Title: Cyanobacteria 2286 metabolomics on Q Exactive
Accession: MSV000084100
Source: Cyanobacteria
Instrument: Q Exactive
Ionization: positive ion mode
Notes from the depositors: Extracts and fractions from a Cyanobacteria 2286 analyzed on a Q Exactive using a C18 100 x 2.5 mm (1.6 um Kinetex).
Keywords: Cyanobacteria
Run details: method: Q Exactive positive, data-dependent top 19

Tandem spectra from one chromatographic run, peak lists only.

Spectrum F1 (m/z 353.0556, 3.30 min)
{"msms": [[95.0493, 6], [109.0656, 18], [123.0810, 10], [271.1321, 11], [353.0559, 100]]}

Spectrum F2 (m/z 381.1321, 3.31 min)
{"msms": [[91.8688, 8], [120.9140, 6], [381.1321, 100]]}

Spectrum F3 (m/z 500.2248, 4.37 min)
{"msms": [[59.0497, 100], [117.0912, 30], [129.0796, 6], [144.1022, 31], [158.8763, 5], [175.1340, 14], [213.2008, 5], [227.7464, 5], [284.8113, 5], [374.2330, 38], [381.1956, 5]]}

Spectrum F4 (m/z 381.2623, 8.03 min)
{"msms": [[52.0493, 6], [171.0639, 17], [205.1131, 6], [229.9329, 7], [308.8394, 6], [381.2620, 100]]}

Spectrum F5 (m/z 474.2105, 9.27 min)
{"msms": [[258.9949, 2], [277.0063, 8], [351.1290, 12], [369.1483, 2], [387.1517, 14], [392.1618, 3], [405.1632, 100], [410.1685, 6], [423.1739, 16], [428.1796, 30], [451.1930, 4]]}

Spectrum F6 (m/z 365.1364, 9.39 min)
{"msms": [[75.8858, 5], [139.0935, 5], [229.7598, 5], [365.1366, 100]]}

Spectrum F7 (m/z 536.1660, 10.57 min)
{"msms": [[51.9174, 3], [64.9708, 3], [73.0473, 7], [74.0971, 3], [83.9726, 3], [91.0576, 47], [108.9857, 3], [114.0738, 8], [149.0459, 14], [167.0559, 45], [225.0445, 7], [239.0964, 10], [245.1385, 3], [281.0517, 15], [283.0327, 14], [299.0628, 100], [322.0802, 4], [344.9790, 9], [359.0338, 8], [415.0402, 13], [503.1140, 4]]}
